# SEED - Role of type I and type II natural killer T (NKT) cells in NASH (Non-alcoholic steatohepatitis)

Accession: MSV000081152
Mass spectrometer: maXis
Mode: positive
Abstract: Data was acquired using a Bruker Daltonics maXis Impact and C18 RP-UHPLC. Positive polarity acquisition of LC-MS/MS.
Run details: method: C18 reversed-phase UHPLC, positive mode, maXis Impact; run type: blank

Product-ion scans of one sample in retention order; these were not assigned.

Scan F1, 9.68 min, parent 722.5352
<mz>87.046 99.082 117.094 145.089 175.136 200.127 203.135 233.179 261.177 341.199 417.259 475.301 704.489 707.462</mz>
<h>100 6 10 15 11 7 30 7 12 8 5 5 6 7</h>

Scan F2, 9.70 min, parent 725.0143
<mz>87.047 117.094 145.091 175.139 200.127 203.133 233.182 261.176 319.222 341.203 417.256 533.337 704.494 704.994</mz>
<h>100 11 13 7 8 31 6 6 6 10 7 6 9 8</h>

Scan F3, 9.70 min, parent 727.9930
<mz>87.047 200.128 203.132 261.179 341.202 417.255 591.385 704.491 704.992 724.835 725.164 725.500 725.830 727.992</mz>
<h>29 5 6 3 3 3 3 6 3 4 2 2 3 100</h>

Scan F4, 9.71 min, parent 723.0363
<mz>81.033 87.046 117.095 145.090 175.137 200.127 203.133 233.182 261.177 417.268 475.302 533.343 591.388 704.490</mz>
<h>11 100 13 16 18 11 41 16 10 9 8 9 9 17</h>

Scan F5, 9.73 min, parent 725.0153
<mz>87.046 88.050 117.095 145.090 175.138 200.128 203.135 233.181 261.178 399.248 417.252 591.387 704.497 704.986</mz>
<h>100 6 14 16 6 10 20 8 7 6 7 7 11 7</h>

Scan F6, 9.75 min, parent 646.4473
<mz>115.079 157.128 177.124 411.284 527.370 623.453 623.949 646.448</mz>
<h>3 10 3 3 2 5 3 100</h>

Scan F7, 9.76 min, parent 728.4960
<mz>87.047 200.129 203.134 341.205 417.256 475.311 704.487 704.989 705.504 707.475 724.835 725.173 725.511 728.498</mz>
<h>40 6 16 5 7 4 8 10 7 5 4 8 11 100</h>

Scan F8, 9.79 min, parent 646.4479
<mz>99.085 115.078 157.127 371.253 429.294 623.444 623.943 646.447</mz>
<h>3 2 6 2 3 5 3 100</h>

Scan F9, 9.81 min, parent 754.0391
<mz>87.047 117.093 145.092 175.141 200.129 203.133 226.961 233.174 261.176 319.223 341.205 533.334 733.514 734.008</mz>
<h>100 12 7 6 8 20 8 9 13 9 8 6 15 8</h>

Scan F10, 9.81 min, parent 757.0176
<mz>87.047 88.051 117.095 200.127 203.133 226.958 255.165 261.176 319.224 417.260 475.304 591.384 733.513 757.019</mz>
<h>28 3 2 4 8 3 3 4 5 2 5 2 7 100</h>

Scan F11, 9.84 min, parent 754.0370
<mz>87.047 88.048 117.096 145.090 175.140 200.129 203.135 229.147 233.185 261.177 341.204 649.426 733.512 734.016</mz>
<h>100 5 15 7 8 13 30 5 9 14 6 5 9 8</h>

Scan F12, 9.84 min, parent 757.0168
<mz>87.047 145.089 200.127 203.134 258.172 261.177 319.220 341.203 417.259 475.298 733.509 734.007 754.537 757.015</mz>
<h>25 2 3 7 2 4 3 2 4 2 3 2 2 100</h>

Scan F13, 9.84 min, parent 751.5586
<mz>87.047 117.093 145.090 158.968 175.141 200.129 203.133 226.958 261.175 319.218 341.204 417.259 733.516 748.512</mz>
<h>100 25 9 6 10 11 30 8 14 9 7 11 15 8</h>

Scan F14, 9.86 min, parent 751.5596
<mz>87.047 88.049 117.094 145.091 175.136 200.129 203.134 204.138 229.148 261.177 262.184 417.258 476.304 592.400</mz>
<h>100 7 12 8 8 9 24 5 5 13 4 6 4 6</h>

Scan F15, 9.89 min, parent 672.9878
<mz>87.047 99.086 117.094 157.126 175.141 177.123 371.248 652.466 652.975 669.452 669.953 670.458 670.963 671.445</mz>
<h>16 19 10 44 11 12 11 11 14 86 100 44 19 12</h>

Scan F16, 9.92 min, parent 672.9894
<mz>87.046 99.083 117.095 157.129 158.132 215.171 273.209 429.292 652.460 652.952 669.448 669.953 670.451 670.953</mz>
<h>21 47 20 100 13 30 19 13 17 15 81 87 29 13</h>

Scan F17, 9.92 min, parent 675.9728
<mz>99.082 115.078 117.094 157.127 215.172 411.280 444.785 487.335 640.935 652.461 652.962 653.455 675.968</mz>
<h>4 3 3 15 4 3 3 4 3 10 7 3 100</h>

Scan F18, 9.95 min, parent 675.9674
<mz>99.085 157.126 177.126 215.170 216.927 226.957 371.246 429.293 652.453 652.972 675.968</mz>
<h>5 17 4 4 3 3 3 3 6 3 100</h>

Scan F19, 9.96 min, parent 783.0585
<mz>87.047 88.050 99.084 117.095 145.086 175.137 200.129 203.134 226.958 233.182 261.180 417.251 763.536 779.522</mz>
<h>100 9 11 9 6 8 12 36 11 10 9 6 7 8</h>

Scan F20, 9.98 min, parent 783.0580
<mz>87.046 115.076 117.094 145.090 175.137 200.127 203.135 233.183 261.178 319.222 359.207 417.257 762.538 783.056</mz>
<h>100 9 16 13 7 29 40 13 16 8 6 11 6 9</h>

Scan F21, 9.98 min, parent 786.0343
<mz>87.047 88.050 145.091 200.126 203.133 229.149 258.174 261.178 319.218 417.262 762.536 783.057 783.560 786.038</mz>
<h>22 3 3 5 7 2 2 3 2 2 2 2 3 100</h>

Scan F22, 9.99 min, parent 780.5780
<mz>87.047 117.094 145.091 157.126 175.137 200.127 203.134 204.138 229.151 261.178 319.221 341.203 359.209 475.305</mz>
<h>100 14 11 6 9 9 41 6 8 15 7 10 6 5</h>

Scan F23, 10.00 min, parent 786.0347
<mz>87.046 145.091 200.128 203.135 204.136 229.146 258.169 261.173 341.202 475.294 533.344 762.532 783.562 786.037</mz>
<h>23 2 6 9 2 2 2 3 2 2 2 2 4 100</h>

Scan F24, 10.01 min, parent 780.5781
<mz>81.033 87.046 117.095 145.091 175.138 200.126 203.134 229.149 233.182 261.179 319.218 341.203 359.210 417.256</mz>
<h>7 100 14 13 10 14 37 8 9 9 7 6 7 10</h>

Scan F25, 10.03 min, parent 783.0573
<mz>81.032 87.046 117.095 145.090 175.139 200.127 203.133 233.182 261.178 319.223 341.202 763.035 781.210 783.050</mz>
<h>7 100 11 13 12 15 29 7 12 7 6 6 9 8</h>

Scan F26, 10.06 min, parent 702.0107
<mz>90.979 99.085 115.078 157.126 158.972 175.138 177.121 206.147 226.959 681.483 698.468 698.970 699.476 699.976</mz>
<h>18 30 21 37 17 13 16 12 100 22 87 86 46 13</h>

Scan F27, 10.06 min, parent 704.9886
<mz>99.085 157.128 158.968 216.928 226.959 294.938 362.942 371.249 681.482 681.981 682.499 704.987</mz>
<h>4 13 7 3 22 4 4 4 4 3 4 100</h>

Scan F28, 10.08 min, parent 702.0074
<mz>87.046 99.084 115.077 117.098 157.127 158.970 215.171 226.958 294.946 681.496 698.473 698.970 699.472 699.981</mz>
<h>17 28 13 12 100 30 13 71 11 11 52 72 32 15</h>

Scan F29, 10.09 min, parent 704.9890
<mz>99.081 115.077 157.128 158.968 177.122 215.174 216.931 226.959 362.937 371.245 429.295 681.491 682.000 704.987</mz>
<h>3 3 15 4 4 5 2 16 3 3 3 3 3 100</h>

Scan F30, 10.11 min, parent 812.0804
<mz>87.046 88.049 99.085 117.095 145.090 157.127 175.141 200.127 203.133 204.135 229.151 261.177 475.302 812.075</mz>
<h>100 9 7 15 12 8 7 17 40 6 7 12 7 12</h>

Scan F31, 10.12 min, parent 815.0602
<mz>87.046 117.093 145.090 200.129 203.135 226.959 261.175 417.249 475.303 533.342 812.080 812.569 813.079 815.057</mz>
<h>26 3 3 8 11 3 6 4 3 2 2 3 2 100</h>

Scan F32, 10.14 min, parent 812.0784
<mz>87.046 117.095 145.091 200.126 203.133 226.961 229.150 233.180 261.179 319.221 341.203 417.259 792.048 812.079</mz>
<h>100 29 7 20 36 7 7 7 17 8 10 9 7 13</h>

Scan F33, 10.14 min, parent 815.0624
<mz>87.046 145.090 200.128 203.133 229.150 261.178 319.217 341.202 399.247 475.302 533.347 812.078 812.589 815.059</mz>
<h>21 4 6 12 3 4 2 3 2 2 2 3 4 100</h>

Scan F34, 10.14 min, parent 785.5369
<mz>87.048 200.126 203.134 204.137 216.929 226.958 261.178 319.223 756.520 765.504 782.866 783.211 783.540 785.535</mz>
<h>29 8 8 5 5 9 5 4 4 4 4 5 4 100</h>

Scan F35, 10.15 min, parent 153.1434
<mz>96.083 111.094 125.114 153.143</mz>
<h>17 7 5 100</h>

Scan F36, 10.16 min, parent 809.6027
<mz>81.034 87.047 99.084 117.094 145.089 175.136 200.128 203.134 233.180 261.178 319.221 417.254 475.300 792.053</mz>
<h>10 100 7 16 13 7 18 33 11 10 6 8 5 5</h>

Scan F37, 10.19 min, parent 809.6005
<mz>87.047 117.095 145.091 175.137 200.129 203.134 229.151 233.183 261.178 341.204 417.259 475.299 533.342 791.554</mz>
<h>100 11 15 10 14 34 9 8 20 7 9 8 5 8</h>

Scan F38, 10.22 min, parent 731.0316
<mz>87.047 99.083 117.094 157.126 158.970 177.125 215.169 226.958 727.493 727.938 727.991 728.497 728.997 729.487</mz>
<h>13 26 12 32 20 21 11 22 100 12 85 75 24 10</h>

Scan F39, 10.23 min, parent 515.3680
<mz>90.979 107.971 184.894 226.960 515.367</mz>
<h>11 4 12 5 100</h>

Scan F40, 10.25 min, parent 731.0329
<mz>87.045 99.081 115.080 117.094 157.126 158.970 215.168 226.951 371.256 710.513 727.491 727.986 728.489 728.990</mz>
<h>21 13 14 21 74 14 14 29 15 10 79 100 54 16</h>

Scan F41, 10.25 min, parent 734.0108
<mz>81.031 99.084 157.127 158.968 203.135 215.164 216.175 226.959 362.827 429.287 710.489 711.012 730.551 734.010</mz>
<h>3 4 16 4 2 3 3 14 2 3 2 4 2 100</h>

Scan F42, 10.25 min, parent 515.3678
<mz>90.978 107.970 158.968 175.040 184.891 226.957 515.366</mz>
<h>10 7 10 6 7 8 100</h>

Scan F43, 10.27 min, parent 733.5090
<mz>87.047 90.979 99.083 115.078 157.127 158.131 158.968 215.170 226.958 371.249 710.503 711.010 711.515 733.511</mz>
<h>3 3 6 3 17 3 5 5 11 4 3 3 3 100</h>

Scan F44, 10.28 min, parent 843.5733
<mz>87.046 88.049 157.128 200.126 203.134 226.961 229.149 261.176 475.297 821.586 841.095 841.604 841.933 843.578</mz>
<h>27 3 2 9 13 3 5 4 3 2 5 5 2 100</h>

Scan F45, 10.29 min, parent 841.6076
<mz>87.046 117.095 145.091 175.137 200.128 203.134 226.959 229.143 233.180 261.178 319.220 417.253 430.927 841.604</mz>
<h>100 14 8 9 16 41 25 9 11 20 8 8 8 22</h>

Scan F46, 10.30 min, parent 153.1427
<mz>96.083 111.091 125.110 126.116 153.143</mz>
<h>9 4 12 4 100</h>

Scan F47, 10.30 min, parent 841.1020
<mz>87.047 117.095 145.088 158.967 175.139 200.129 203.134 226.958 229.150 233.180 261.176 319.218 417.253 841.098</mz>
<h>100 14 13 5 16 13 32 10 12 7 14 6 8 13</h>

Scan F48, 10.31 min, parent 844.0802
<mz>87.047 145.091 200.128 203.134 229.148 258.170 261.176 319.218 417.259 457.299 841.103 841.601 841.954 844.082</mz>
<h>25 3 6 9 3 2 4 2 2 2 3 5 2 100</h>

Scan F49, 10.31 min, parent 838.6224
<mz>87.047 99.084 117.093 145.089 157.125 175.138 200.128 203.134 204.140 226.955 261.177 319.220 341.200 766.517</mz>
<h>100 6 21 12 9 9 20 34 7 14 14 12 6 6</h>

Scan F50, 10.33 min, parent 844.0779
<mz>81.032 87.047 145.090 200.129 203.132 229.149 261.175 341.204 533.342 821.076 841.097 841.599 842.104 844.080</mz>
<h>2 25 3 4 8 3 3 3 2 2 5 6 2 100</h>

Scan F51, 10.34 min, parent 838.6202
<mz>87.047 117.094 145.090 175.137 200.129 203.134 226.958 229.150 233.180 261.176 319.220 362.934 591.389 765.517</mz>
<h>100 15 14 13 27 39 19 10 10 13 9 8 8 8</h>

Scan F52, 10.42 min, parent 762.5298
<mz>87.045 99.082 157.127 158.131 158.969 177.125 215.174 216.930 226.958 235.170 728.000 739.536 740.028 762.529</mz>
<h>3 7 19 2 4 4 4 9 13 2 3 3 3 100</h>

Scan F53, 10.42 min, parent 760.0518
<mz>157.127 158.132 158.968 177.125 215.173 216.930 226.958 352.906 739.522 740.029 756.510 757.015 757.510 758.017</mz>
<h>100 13 15 16 17 14 64 12 11 13 74 99 61 19</h>

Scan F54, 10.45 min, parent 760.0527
<mz>81.035 99.083 157.127 175.138 177.126 215.171 216.929 226.957 739.522 756.512 756.919 757.015 757.517 758.027</mz>
<h>12 24 82 13 14 18 33 60 14 81 14 100 48 36</h>

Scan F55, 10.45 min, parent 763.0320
<mz>87.048 90.977 99.082 157.128 158.129 158.968 206.148 216.928 226.958 352.908 429.289 739.533 760.038 763.034</mz>
<h>3 3 5 13 3 4 3 6 15 4 5 3 3 100</h>

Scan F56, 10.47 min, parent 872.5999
<mz>81.035 87.047 117.095 200.126 203.133 226.959 229.149 261.177 287.196 341.201 417.253 870.114 870.625 872.599</mz>
<h>2 26 2 8 10 3 4 4 2 3 2 5 6 100</h>

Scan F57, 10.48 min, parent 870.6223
<mz>87.046 88.050 117.095 145.089 175.138 200.128 203.132 226.957 229.147 233.180 261.178 319.218 417.253 870.627</mz>
<h>100 9 10 19 8 14 59 20 14 12 20 9 11 14</h>

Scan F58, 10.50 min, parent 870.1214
<mz>87.046 117.093 145.090 200.128 203.134 226.957 229.147 233.181 261.179 319.216 457.283 475.299 823.562 870.116</mz>
<h>100 16 14 13 46 14 11 10 20 11 8 8 8 18</h>

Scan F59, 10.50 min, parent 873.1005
<mz>87.046 145.090 200.128 203.134 226.956 229.147 258.169 261.175 319.219 417.256 870.112 870.619 871.117 873.099</mz>
<h>21 2 8 6 4 2 3 4 2 2 4 6 3 100</h>

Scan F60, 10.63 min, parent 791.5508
<mz>87.046 99.084 157.128 158.964 206.142 215.171 216.928 226.957 352.907 371.247 768.537 789.066 789.576 791.550</mz>
<h>5 8 12 3 3 5 7 12 3 3 3 2 4 100</h>

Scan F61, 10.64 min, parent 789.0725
<mz>87.047 99.081 117.094 157.125 158.131 215.171 226.956 235.167 243.947 785.533 786.031 786.533 787.039 789.070</mz>
<h>26 17 9 50 17 15 31 11 15 93 100 48 22 11</h>

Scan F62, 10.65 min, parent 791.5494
<mz>87.045 99.082 157.127 158.130 158.968 177.125 215.170 216.926 226.958 273.214 756.503 757.021 768.543 791.550</mz>
<h>3 5 10 2 3 3 4 7 16 3 4 2 3 100</h>

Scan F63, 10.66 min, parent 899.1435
<mz>87.047 117.091 145.090 175.138 200.126 203.132 226.959 229.149 233.181 261.176 319.218 417.257 515.336 899.138</mz>
<h>100 12 16 17 29 44 24 15 12 19 15 12 10 36</h>

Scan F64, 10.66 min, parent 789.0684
<mz>99.082 115.079 157.127 175.138 177.124 226.958 243.951 362.936 429.289 785.530 786.033 786.529 787.045 787.555</mz>
<h>10 11 57 10 11 24 10 9 9 47 100 36 13 15</h>

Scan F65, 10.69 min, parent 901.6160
<mz>87.046 99.081 145.090 200.126 203.133 216.930 226.958 229.148 261.175 319.220 417.257 899.140 899.645 901.618</mz>
<h>21 3 4 6 13 3 5 4 3 2 3 7 5 100</h>

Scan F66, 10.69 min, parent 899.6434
<mz>81.032 87.046 117.095 145.090 175.137 200.125 203.133 216.929 226.956 229.148 261.178 319.216 352.911 899.637</mz>
<h>8 100 13 15 12 22 28 8 13 12 20 10 10 15</h>

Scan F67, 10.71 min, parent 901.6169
<mz>87.046 145.088 200.128 203.134 226.955 229.145 255.164 258.170 261.174 319.216 341.201 899.145 899.643 901.616</mz>
<h>26 3 6 11 5 2 2 2 3 2 3 4 5 100</h>

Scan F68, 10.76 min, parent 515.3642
<mz>90.979 107.969 158.971 226.957 513.422 515.367</mz>
<h>11 9 18 13 5 100</h>

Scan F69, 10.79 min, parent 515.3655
<mz>90.977 107.970 158.967 226.958 243.948 469.322 513.385 513.417 515.365</mz>
<h>13 12 18 8 9 10 4 4 100</h>

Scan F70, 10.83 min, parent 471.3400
<mz>135.004 200.957 471.339</mz>
<h>4 4 100</h>

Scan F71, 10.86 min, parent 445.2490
<mz>90.978 107.967 158.965 170.967 175.043 341.201 399.241 443.339 445.250</mz>
<h>17 8 10 5 6 9 29 28 100</h>

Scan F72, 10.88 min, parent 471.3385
<mz>135.003 471.341</mz>
<h>6 100</h>

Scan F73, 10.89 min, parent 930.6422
<mz>87.046 117.094 145.087 200.125 203.133 226.957 229.147 258.167 261.176 309.283 475.298 928.149 928.661 930.639</mz>
<h>20 2 5 5 11 6 3 2 6 5 3 5 8 100</h>

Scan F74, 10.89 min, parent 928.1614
<mz>81.034 87.047 117.093 175.137 200.126 203.133 204.135 226.959 229.147 233.185 261.175 309.285 319.214 928.157</mz>
<h>17 100 35 21 39 69 15 30 13 21 26 27 13 32</h>

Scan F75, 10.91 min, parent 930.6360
<mz>87.046 145.088 175.134 200.127 203.131 226.955 229.148 261.176 309.283 319.219 475.303 928.158 928.660 930.639</mz>
<h>30 6 3 4 9 5 3 3 3 3 3 8 7 100</h>

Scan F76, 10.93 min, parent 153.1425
<mz>96.083 98.086 111.094 125.110 153.142</mz>
<h>11 7 5 11 100</h>

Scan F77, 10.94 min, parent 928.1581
<mz>87.045 117.095 145.087 157.127 175.139 200.127 203.132 226.958 283.272 309.287 311.305 341.206 417.258 928.167</mz>
<h>100 20 22 16 15 26 58 56 20 32 27 14 15 31</h>

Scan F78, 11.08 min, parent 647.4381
<mz>87.046 90.980 117.094 158.965 203.135 226.959 632.772 633.101 647.435</mz>
<h>12 5 4 8 5 16 5 4 100</h>

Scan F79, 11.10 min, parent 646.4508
<mz>87.048 117.094 157.125 158.967 203.133 226.957 632.438</mz>
<h>69 38 34 34 54 100 47</h>

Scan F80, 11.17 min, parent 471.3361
<mz>132.991 135.004 469.381 471.337</mz>
<h>5 6 4 100</h>

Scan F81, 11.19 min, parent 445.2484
<mz>90.976 107.968 158.968 175.038 226.954 341.198 399.242 443.339 445.248</mz>
<h>13 9 13 5 6 8 27 14 100</h>

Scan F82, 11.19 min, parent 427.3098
<mz>90.978 158.967 226.956 427.309</mz>
<h>88 60 36 100</h>

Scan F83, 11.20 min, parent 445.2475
<mz>90.978 107.968 158.967 172.986 175.038 226.957 341.200 399.242 400.242 443.303 443.342 445.248</mz>
<h>18 12 15 6 7 8 6 32 8 13 31 100</h>

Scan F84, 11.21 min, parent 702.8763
<mz>87.047 90.977 158.968 226.956 294.945 362.932 669.442 669.930 698.978 699.466 699.970 700.805</mz>
<h>4 6 24 100 9 8 5 4 3 11 5 3</h>

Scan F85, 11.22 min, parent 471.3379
<mz>471.287 471.339</mz>
<h>5 100</h>

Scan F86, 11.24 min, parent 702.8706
<mz>90.979 158.967 226.955 227.954 294.943 362.931 669.444 698.966 699.467 699.965</mz>
<h>13 25 100 3 11 12 4 3 11 6</h>

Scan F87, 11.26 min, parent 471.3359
<mz>132.990 135.004 471.336</mz>
<h>7 5 100</h>

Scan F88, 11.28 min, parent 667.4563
<mz>87.046 90.977 117.094 158.967 226.955 233.180 423.268 475.294 651.726 651.812 664.449 667.456</mz>
<h>41 20 6 33 62 5 6 10 5 5 5 100</h>

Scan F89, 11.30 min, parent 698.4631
<mz>90.979 158.967 226.956 294.944 362.932 698.463</mz>
<h>8 27 100 5 10 70</h>

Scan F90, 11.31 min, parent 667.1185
<mz>87.046 88.051 90.980 117.094 158.966 203.133 226.957 394.251 475.295 646.441 651.440 652.455 665.548 667.117</mz>
<h>17 3 4 3 16 4 24 3 4 4 5 3 3 100</h>

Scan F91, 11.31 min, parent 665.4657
<mz>87.045 90.976 117.095 158.968 175.141 203.135 226.956 261.179 399.244 591.383 646.438 651.778 652.118 663.409</mz>
<h>37 11 19 37 10 13 100 9 9 9 9 9 9 11</h>
